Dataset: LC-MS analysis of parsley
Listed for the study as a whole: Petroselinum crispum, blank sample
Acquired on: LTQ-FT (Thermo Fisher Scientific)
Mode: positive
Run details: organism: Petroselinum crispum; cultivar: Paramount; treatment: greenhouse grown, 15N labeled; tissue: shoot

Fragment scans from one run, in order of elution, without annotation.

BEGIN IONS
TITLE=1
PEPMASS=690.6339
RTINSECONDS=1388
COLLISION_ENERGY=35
408.0450 81
412.0578 77
528.2690 95
600.3978 100
673.1501 95
END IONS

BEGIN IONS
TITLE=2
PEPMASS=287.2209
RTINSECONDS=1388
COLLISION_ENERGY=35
125.0014 42
143.0760 18
154.9635 8
174.9028 17
201.0791 13
203.0804 63
222.9572 18
224.9412 22
241.0640 26
243.0096 7
245.8463 11
251.0714 10
257.1712 8
259.1759 21
263.7614 8
269.0799 100
270.0818 33
271.8742 8
END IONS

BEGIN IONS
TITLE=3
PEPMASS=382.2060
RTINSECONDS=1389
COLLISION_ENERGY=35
131.8734 21
155.0887 24
180.9135 22
212.0507 22
234.0888 39
235.8972 36
248.9661 21
292.1436 53
293.2698 26
312.0827 19
322.0961 25
336.1461 64
337.2091 100
338.0678 23
346.6909 44
354.4196 63
359.4172 21
364.2009 42
END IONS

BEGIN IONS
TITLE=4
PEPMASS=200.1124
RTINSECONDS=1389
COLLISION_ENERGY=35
88.1095 5
99.9883 4
108.1475 6
112.0951 9
119.1537 4
126.0860 5
130.0359 6
138.1290 4
154.0336 22
155.9787 10
157.2041 6
157.9368 9
158.8872 45
172.0396 4
176.9230 4
181.9539 57
183.0031 100
191.0937 9
END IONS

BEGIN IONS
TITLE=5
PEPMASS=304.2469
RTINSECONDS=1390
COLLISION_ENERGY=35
98.8914 6
126.9697 6
141.0625 11
142.1355 43
147.9020 6
174.0446 10
183.1090 8
200.9838 7
201.8810 8
258.0728 20
258.9188 14
260.1323 10
262.8420 71
274.1044 10
280.8090 7
285.3467 25
286.0069 72
286.8327 100
END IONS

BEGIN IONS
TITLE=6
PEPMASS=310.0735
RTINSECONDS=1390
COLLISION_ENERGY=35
130.8972 100
162.9552 7
179.9469 27
181.0215 22
233.0132 4
234.0755 4
235.1461 5
244.9774 30
250.9229 5
264.0112 7
272.0267 38
272.7095 4
274.1963 4
278.0291 40
291.0901 7
292.0956 18
293.0325 4
300.9809 100
END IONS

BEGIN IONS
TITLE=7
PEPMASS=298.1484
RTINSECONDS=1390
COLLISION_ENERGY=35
100.9743 6
118.8800 7
214.9074 7
221.1057 3
227.0985 5
244.8894 21
251.9432 6
253.2142 8
254.8913 4
256.9179 4
262.2274 10
263.0645 100
280.2487 64
281.0601 29
282.0468 49
283.0583 5
283.8469 11
289.2134 4
END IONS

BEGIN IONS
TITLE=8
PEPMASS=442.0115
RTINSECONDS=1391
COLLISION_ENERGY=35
248.9327 44
251.2378 29
263.1468 31
290.6936 20
307.3041 46
315.2446 34
337.8159 80
367.9611 34
370.0301 100
378.8173 47
381.3369 23
388.9126 51
396.1745 45
397.2469 33
414.2771 51
423.3425 94
424.3874 51
425.0491 25
END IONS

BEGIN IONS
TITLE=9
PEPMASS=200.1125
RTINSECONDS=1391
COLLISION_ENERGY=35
69.9146 7
83.9284 4
96.9270 3
102.1338 5
110.0765 3
112.0973 5
122.1310 5
128.9727 2
154.0434 8
155.1044 2
155.9054 3
157.2059 2
158.8326 36
171.1186 2
171.9994 3
182.0090 25
182.9779 100
190.9070 3
END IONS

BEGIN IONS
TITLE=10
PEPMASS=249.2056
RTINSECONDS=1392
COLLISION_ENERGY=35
100.8941 7
114.8586 27
117.0412 8
123.1117 2
134.8594 2
150.9617 6
173.0134 100
174.9869 8
187.0660 2
189.0040 2
191.0249 2
193.0793 3
202.9900 8
205.0143 2
207.0538 3
213.0980 2
221.0363 3
231.0242 33
END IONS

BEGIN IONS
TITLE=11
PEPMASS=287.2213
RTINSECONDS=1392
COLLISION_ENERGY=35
124.9727 36
143.1817 16
154.9747 17
159.1310 6
174.8947 6
187.0015 10
201.1806 9
203.0402 46
224.9987 24
241.0792 19
243.2644 11
245.1010 7
250.8559 9
259.0926 19
268.2312 35
269.1198 100
270.2182 10
271.0681 6
END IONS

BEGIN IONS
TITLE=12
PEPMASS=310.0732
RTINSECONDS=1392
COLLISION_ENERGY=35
130.8684 100
162.9643 8
180.0356 34
180.9231 21
232.9901 6
234.0231 8
245.0949 37
250.8140 7
263.8546 6
264.9357 8
272.0494 41
275.0975 4
277.9684 58
281.2768 4
291.2353 7
292.1033 9
301.0273 87
301.7142 12
END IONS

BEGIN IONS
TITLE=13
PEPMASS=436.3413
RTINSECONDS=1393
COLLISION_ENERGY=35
148.9849 5
228.2058 1
238.7831 1
261.0803 2
274.1616 2
279.0425 4
305.1097 2
331.0280 2
332.2747 4
335.0726 2
359.1172 2
373.2030 1
378.1137 1
390.2983 8
391.0459 100
393.3612 2
401.1782 2
418.1033 6
END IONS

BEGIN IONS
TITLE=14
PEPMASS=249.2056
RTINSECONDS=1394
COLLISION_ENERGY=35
100.8939 3
114.9831 25
116.9528 16
133.0981 2
135.0021 2
151.0518 3
172.9786 100
174.1234 2
174.8961 9
179.0279 1
186.9628 2
193.1436 3
202.8720 9
205.2250 2
213.2121 3
221.0265 4
231.0706 38
239.7514 2
END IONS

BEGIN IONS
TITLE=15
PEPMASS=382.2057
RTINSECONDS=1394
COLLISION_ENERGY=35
141.0033 20
174.9287 34
231.9970 30
250.2310 44
252.0614 30
253.0615 29
277.7412 28
286.1725 28
311.0497 35
322.0220 25
324.7308 31
328.3712 23
336.1083 90
340.7235 26
354.2819 66
364.1510 100
365.2445 68
367.1129 44
END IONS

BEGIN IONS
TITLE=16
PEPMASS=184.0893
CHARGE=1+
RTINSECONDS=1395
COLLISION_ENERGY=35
70.0556 2
105.9977 2
111.9384 2
123.9166 2
129.9554 4
136.9871 2
138.0967 17
139.9031 1
142.0249 7
142.9245 13
148.0924 24
156.1472 3
166.0152 100
END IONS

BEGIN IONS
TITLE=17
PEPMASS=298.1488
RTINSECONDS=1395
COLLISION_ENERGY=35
101.0450 40
118.9943 20
154.0291 4
179.1455 3
180.9643 3
221.0594 4
244.9153 30
252.2287 3
252.9334 8
263.0678 100
268.0913 5
276.1871 3
280.2105 80
281.0273 19
282.0656 51
283.0860 8
284.0429 6
288.9928 4
END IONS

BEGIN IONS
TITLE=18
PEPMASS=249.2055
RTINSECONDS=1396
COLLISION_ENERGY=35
100.9780 6
113.0607 2
114.9276 32
117.0474 16
126.9171 2
135.0274 4
144.0650 3
151.1206 6
173.1086 100
174.8200 10
186.9825 5
191.0157 3
193.1925 3
203.1021 10
204.9853 2
207.1997 2
220.9523 6
231.0423 50
END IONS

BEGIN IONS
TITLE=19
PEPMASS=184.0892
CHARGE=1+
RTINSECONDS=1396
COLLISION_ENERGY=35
111.9326 2
130.0054 3
136.9827 4
138.0249 15
138.8687 2
139.9317 3
141.1090 2
141.8914 9
142.9137 12
148.0170 20
152.8618 1
155.9990 3
165.9368 100
169.0064 1
174.8363 2
END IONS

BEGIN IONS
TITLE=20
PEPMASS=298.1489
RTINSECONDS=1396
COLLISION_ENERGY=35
100.9335 33
118.8633 26
135.0797 4
136.1423 5
179.1647 4
204.9439 4
214.9318 9
221.7905 5
235.2445 6
239.1801 6
244.8527 57
257.1365 14
262.0613 20
262.9125 99
280.2254 100
281.1780 25
282.1610 52
284.1566 15
END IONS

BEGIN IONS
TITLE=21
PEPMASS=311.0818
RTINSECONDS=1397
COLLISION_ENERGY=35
130.9821 7
132.1198 1
144.9638 3
162.9396 22
167.0492 5
171.0646 5
180.9804 100
189.0445 5
216.9983 1
235.0486 16
247.0224 2
252.9841 1
265.1613 2
275.0331 3
279.2678 1
283.2095 3
293.1235 14
302.1921 2
END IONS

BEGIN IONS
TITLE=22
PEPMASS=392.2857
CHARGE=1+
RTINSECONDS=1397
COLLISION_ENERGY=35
148.9849 100
150.0045 44
167.0087 23
167.9960 3
221.0462 3
230.1358 3
259.9612 15
260.8299 13
278.9191 19
279.9133 23
302.1544 3
310.0597 4
326.6682 7
346.0739 5
348.1352 4
355.9902 3
374.1491 13
375.2213 6
END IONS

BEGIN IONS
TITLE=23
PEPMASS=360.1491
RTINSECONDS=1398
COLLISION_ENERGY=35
107.1231 25
108.9329 32
151.1131 41
162.9535 18
180.1432 37
198.1067 100
214.9913 18
270.8346 23
274.0751 32
288.3232 18
289.0949 35
297.0330 27
299.1924 74
307.1355 24
313.0955 26
313.9648 53
314.7010 29
343.0293 91
END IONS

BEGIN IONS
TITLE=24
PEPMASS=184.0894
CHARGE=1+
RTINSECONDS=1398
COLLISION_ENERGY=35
69.9777 1
105.9004 2
129.9401 3
136.9169 1
138.0638 19
141.9696 8
142.8580 10
148.0115 25
166.0221 100
END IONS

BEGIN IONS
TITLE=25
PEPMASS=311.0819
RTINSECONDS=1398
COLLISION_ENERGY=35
131.0129 8
131.9357 1
145.0360 3
163.0293 30
167.0541 7
171.0533 4
180.9539 100
189.0779 7
235.0649 19
246.1488 1
265.0433 2
270.0259 2
272.7031 3
275.0318 2
279.1873 1
283.2161 4
293.1172 18
302.1970 3
END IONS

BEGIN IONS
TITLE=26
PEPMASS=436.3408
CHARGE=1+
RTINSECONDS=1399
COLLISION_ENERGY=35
148.8899 4
259.8017 1
274.1151 3
315.0832 1
348.0976 1
375.9524 2
390.4746 16
391.1272 100
418.1317 3
419.0986 3
427.3181 1
END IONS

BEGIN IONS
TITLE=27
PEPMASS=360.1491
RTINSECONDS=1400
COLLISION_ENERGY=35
152.0443 4
180.0848 9
186.9720 2
197.1492 3
198.2507 14
203.1192 3
234.9265 4
237.9666 4
254.9332 4
269.2072 3
288.7992 7
300.9786 7
308.0840 3
313.3832 9
325.1142 22
337.9828 3
341.3816 100
351.2493 7
END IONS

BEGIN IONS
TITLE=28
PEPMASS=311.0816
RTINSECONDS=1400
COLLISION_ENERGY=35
117.0053 2
130.9492 9
132.0507 2
145.0152 4
163.0506 27
167.1674 4
171.1411 4
180.9786 100
189.0678 7
217.0729 1
235.0988 16
246.9202 1
265.1344 1
275.0616 3
279.1918 3
283.0596 5
293.1497 17
301.7682 7
END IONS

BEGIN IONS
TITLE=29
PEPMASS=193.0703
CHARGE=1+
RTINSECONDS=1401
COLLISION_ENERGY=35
116.9697 5
119.0136 5
123.0702 2
128.9423 10
132.8816 3
136.1448 2
137.0679 3
138.9755 1
146.9049 100
147.9381 2
148.9939 5
156.9875 47
162.9487 6
165.0419 15
169.9580 2
175.0271 67
176.0139 1
177.0005 4
END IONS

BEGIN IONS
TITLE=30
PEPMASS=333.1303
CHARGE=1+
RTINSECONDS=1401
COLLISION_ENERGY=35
108.9912 1
137.0917 1
152.9828 7
170.9866 10
315.0826 100
315.8891 1
END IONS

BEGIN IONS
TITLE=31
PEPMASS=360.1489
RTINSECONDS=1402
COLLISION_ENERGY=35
107.0340 4
127.0941 2
179.0225 2
180.1371 4
197.8737 9
209.0123 3
213.2531 4
259.2560 3
265.0744 2
274.2585 4
298.3660 4
314.2229 14
316.1989 3
324.8581 22
332.3549 3
341.3983 100
342.3354 28
343.1290 6
END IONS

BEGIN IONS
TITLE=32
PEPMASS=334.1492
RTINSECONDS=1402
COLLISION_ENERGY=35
118.9193 7
136.9946 100
153.1327 2
154.0542 2
170.9196 3
172.0162 5
215.2055 1
263.2366 2
280.9586 5
293.0420 1
297.1443 5
297.9925 12
316.2474 47
318.8409 1
END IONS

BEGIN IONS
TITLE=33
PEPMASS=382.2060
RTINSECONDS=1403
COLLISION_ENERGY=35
138.8696 16
145.0903 15
173.1945 15
174.8531 58
180.0416 31
211.1481 34
220.0961 49
234.2176 16
252.0673 72
283.3530 24
310.8759 18
319.8866 17
322.9462 33
336.1593 36
337.1500 18
338.2769 17
340.7709 21
364.2948 100
END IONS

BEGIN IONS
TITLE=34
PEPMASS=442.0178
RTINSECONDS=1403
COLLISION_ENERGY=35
129.0059 14
136.1340 17
201.2403 21
249.1869 21
272.0682 15
303.1226 17
311.2189 30
313.2493 18
316.2124 12
335.4014 16
348.0930 25
367.8930 32
370.0547 50
381.1342 14
383.1711 21
413.4797 17
423.2218 100
424.0712 65
END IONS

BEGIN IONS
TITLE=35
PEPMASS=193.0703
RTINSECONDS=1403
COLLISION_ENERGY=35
95.0270 2
109.1262 2
118.9223 2
123.0213 2
128.8948 11
133.0324 3
134.9411 2
137.0924 2
139.0459 1
145.1079 1
146.8692 100
149.0837 6
151.1096 4
151.9733 1
156.8786 44
163.0850 3
164.9507 14
174.9230 69
END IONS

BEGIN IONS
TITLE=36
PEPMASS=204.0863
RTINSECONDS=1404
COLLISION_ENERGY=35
59.9664 79
83.9330 6
84.9846 21
95.9176 18
113.9852 64
125.9376 47
126.9672 10
138.0146 21
144.0092 28
145.0257 62
150.0087 8
156.0315 29
162.9622 66
168.0264 100
176.0807 6
180.9075 21
186.0049 91
187.0283 37
END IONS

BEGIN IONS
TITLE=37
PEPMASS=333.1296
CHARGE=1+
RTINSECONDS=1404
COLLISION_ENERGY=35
109.0258 2
134.9761 1
137.0376 1
153.0351 6
171.0786 9
315.1859 100
END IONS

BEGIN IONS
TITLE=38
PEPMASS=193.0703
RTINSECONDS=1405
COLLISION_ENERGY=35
98.8545 3
116.9540 4
118.9893 7
128.9050 9
132.9687 3
134.9781 3
137.0193 5
146.8676 100
149.0406 4
150.9357 6
151.9188 3
156.9240 40
160.9920 2
162.9966 6
165.1541 8
175.0073 76
177.0029 5
178.0473 3
END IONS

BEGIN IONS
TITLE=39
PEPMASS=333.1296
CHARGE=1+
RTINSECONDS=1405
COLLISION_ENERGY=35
119.0548 9
136.9565 100
154.0359 1
170.8323 4
172.1004 5
173.0298 1
281.0099 5
287.8984 4
289.9968 2
296.2662 1
303.7899 1
316.2009 49
325.0156 1
END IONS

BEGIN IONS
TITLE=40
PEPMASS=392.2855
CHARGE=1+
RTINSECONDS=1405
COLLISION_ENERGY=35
148.9059 100
150.0532 50
167.0489 29
167.8893 10
182.8521 4
231.0080 4
242.2559 3
260.7479 3
261.8658 9
278.8757 11
279.9843 33
293.9324 8
310.3842 4
333.1096 8
345.7538 11
347.3650 15
374.0721 21
374.9849 3
END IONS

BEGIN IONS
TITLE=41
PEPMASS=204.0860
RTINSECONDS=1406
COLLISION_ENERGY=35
59.8870 80
84.0289 11
84.9237 10
95.9524 17
96.8793 7
113.9612 70
125.9576 55
126.9822 8
138.0230 24
144.0249 28
145.0039 61
149.8642 9
156.0190 25
168.0329 100
180.9434 11
186.0125 88
187.0375 29
195.0584 6
END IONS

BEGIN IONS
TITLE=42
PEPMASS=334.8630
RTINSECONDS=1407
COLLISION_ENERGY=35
119.0666 5
136.9342 100
138.0142 5
141.0228 5
153.8068 3
171.0591 4
172.1836 9
173.0479 8
180.0835 2
230.7870 2
275.0053 3
280.7688 7
288.1836 3
289.1103 4
296.9150 8
297.7179 8
316.1064 50
317.1002 21
END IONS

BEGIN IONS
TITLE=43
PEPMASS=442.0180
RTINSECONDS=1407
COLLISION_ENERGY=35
170.0837 21
195.1599 28
253.2511 23
265.2034 31
266.1907 20
269.0952 27
280.1601 100
294.0508 38
309.6763 20
335.8617 43
358.3470 26
363.0753 23
366.8458 42
367.7395 31
370.0045 85
406.0279 20
423.3459 93
425.1345 64
END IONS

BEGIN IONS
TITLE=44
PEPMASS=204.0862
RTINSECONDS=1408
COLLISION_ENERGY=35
59.9191 100
84.0120 8
95.9850 32
97.0151 6
97.9659 6
114.0188 68
126.0360 52
127.0134 9
137.9792 28
144.0277 30
145.0146 75
156.1000 26
162.0168 15
163.0112 99
168.0106 91
180.8675 16
186.0581 78
187.1019 30
END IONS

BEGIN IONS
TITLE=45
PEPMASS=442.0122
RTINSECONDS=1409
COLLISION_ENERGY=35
133.0429 31
146.1536 54
181.1678 34
279.1876 54
315.1359 22
316.2819 29
321.1393 45
335.3423 72
353.9701 26
361.2589 27
369.9622 82
382.1518 24
383.2623 41
395.3852 58
397.3106 27
422.9808 67
424.0481 100
424.9621 28
END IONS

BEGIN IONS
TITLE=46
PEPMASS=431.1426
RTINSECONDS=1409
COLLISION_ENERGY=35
150.9001 15
268.9969 100
295.1548 2
325.2648 1
332.7708 1
387.3102 1
394.9437 2
413.2930 8
413.9486 1
END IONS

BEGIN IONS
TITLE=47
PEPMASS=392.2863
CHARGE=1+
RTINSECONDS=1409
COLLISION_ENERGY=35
148.9636 100
150.0160 46
166.8645 27
168.1046 13
203.0905 4
230.2269 11
258.1117 5
260.2916 14
270.1882 4
279.0915 19
280.0211 20
292.9416 3
323.3752 3
347.7418 15
356.3073 4
362.0804 3
374.3195 9
375.2331 7
END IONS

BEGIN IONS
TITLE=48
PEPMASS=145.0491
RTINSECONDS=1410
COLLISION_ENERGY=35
84.9903 2
98.9420 24
126.9341 100
END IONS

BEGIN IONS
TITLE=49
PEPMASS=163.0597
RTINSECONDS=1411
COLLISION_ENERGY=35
60.8981 4
73.0109 2
85.0649 2
88.9305 10
90.9713 4
98.8648 7
101.0646 4
102.9840 11
105.0775 6
106.9828 36
115.0805 4
116.9136 100
121.0393 35
126.9814 8
131.0763 6
134.9607 54
145.0579 100
146.8339 3
END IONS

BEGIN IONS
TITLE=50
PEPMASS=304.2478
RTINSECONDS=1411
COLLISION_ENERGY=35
142.1390 4
158.1390 4
170.8494 4
172.1550 3
196.1455 4
199.0963 5
199.8930 5
242.1874 6
244.1123 4
244.9802 3
258.0389 4
259.0801 6
262.8219 29
273.0805 4
280.9176 8
286.2242 100
286.9658 67
290.1032 3
END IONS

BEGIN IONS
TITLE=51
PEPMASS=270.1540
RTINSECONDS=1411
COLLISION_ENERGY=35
95.9051 4
145.0004 5
151.0769 5
153.0630 27
157.9798 7
171.0036 6
182.8357 5
187.0308 6
203.0976 6
209.2034 11
224.0285 4
228.2456 16
228.9816 25
241.9556 10
251.1079 15
251.9838 21
252.9341 100
254.8700 9
END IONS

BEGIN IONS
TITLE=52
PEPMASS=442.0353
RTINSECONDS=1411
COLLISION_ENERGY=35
188.9232 11
213.9057 11
219.1359 12
244.1798 11
259.2617 13
261.2294 19
315.2012 16
326.2593 11
335.2132 14
338.3735 13
346.8540 13
354.2929 12
367.9201 40
368.9892 38
370.2025 40
376.3018 19
424.0980 100
424.7839 21
END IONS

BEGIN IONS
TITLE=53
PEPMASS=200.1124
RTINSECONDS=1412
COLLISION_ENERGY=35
83.0081 8
96.8766 8
98.1222 6
111.0689 12
113.0376 5
114.0178 10
115.0432 7
122.0424 6
127.9403 9
136.1611 6
153.9345 5
156.0461 7
158.8960 51
169.9905 5
171.9863 15
182.0380 52
183.0462 100
191.0661 12
END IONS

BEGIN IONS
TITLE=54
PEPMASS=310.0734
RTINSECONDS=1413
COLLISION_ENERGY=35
130.9865 100
162.0482 4
162.9617 6
179.9758 18
181.0345 11
234.1463 4
245.0183 33
250.9102 3
263.2375 7
264.9924 5
271.9799 34
272.7549 8
277.9878 50
278.6973 4
283.1001 4
292.1782 11
292.9805 5
301.1113 89
END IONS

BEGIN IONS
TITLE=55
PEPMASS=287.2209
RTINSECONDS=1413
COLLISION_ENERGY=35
124.9947 58
143.0373 24
149.0875 7
155.1117 10
161.1304 7
165.0013 12
174.8655 8
190.9302 7
203.0853 37
213.1900 7
223.0275 12
224.9846 25
227.1702 7
241.1776 20
243.1712 9
259.0564 7
268.2937 34
269.2680 100
END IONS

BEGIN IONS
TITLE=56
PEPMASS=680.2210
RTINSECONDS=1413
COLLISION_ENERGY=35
254.2353 24
255.0200 55
269.3361 14
281.3202 44
289.1411 15
306.7808 48
309.3315 65
312.9495 69
349.3615 14
364.6771 100
406.0897 16
470.3688 16
483.4396 23
488.3574 44
530.8195 15
547.1445 15
661.6757 91
662.3986 46
END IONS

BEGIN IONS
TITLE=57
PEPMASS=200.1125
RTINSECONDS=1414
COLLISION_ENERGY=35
72.0538 3
85.9134 5
96.9877 4
98.0413 8
101.0603 4
102.0918 3
111.9414 4
121.9783 6
126.0690 8
140.9376 5
153.9814 15
155.9080 6
158.9858 41
164.1433 5
171.9879 15
180.9733 9
182.1181 47
183.0596 100
END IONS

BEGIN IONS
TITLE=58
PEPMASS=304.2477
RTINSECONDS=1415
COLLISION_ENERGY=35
94.9570 5
113.9474 4
142.0433 10
162.1735 5
171.0258 13
179.1165 6
204.0961 6
223.1201 7
232.2930 7
241.1635 10
258.1992 13
262.9764 32
273.1758 5
274.8343 18
286.1872 100
286.9626 48
289.2812 6
295.1373 17
END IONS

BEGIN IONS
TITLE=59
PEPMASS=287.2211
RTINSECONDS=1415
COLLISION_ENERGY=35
110.9685 13
122.9785 8
125.0442 51
152.9715 8
161.0620 9
165.0132 17
172.1188 16
174.8840 10
187.0520 17
202.9978 52
225.0615 39
231.2373 16
241.1170 35
243.0327 25
259.3087 15
269.3274 100
270.8065 32
271.9589 9
END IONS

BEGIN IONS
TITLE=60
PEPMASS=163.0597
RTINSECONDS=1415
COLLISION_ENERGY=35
57.0292 3
80.9254 2
85.0901 7
89.0173 11
94.9917 4
98.8988 2
101.0878 3
102.9453 11
105.0575 3
106.9295 51
116.8373 86
118.9522 4
120.9875 34
126.9268 9
131.0691 3
134.9574 48
143.0160 2
144.9794 100
END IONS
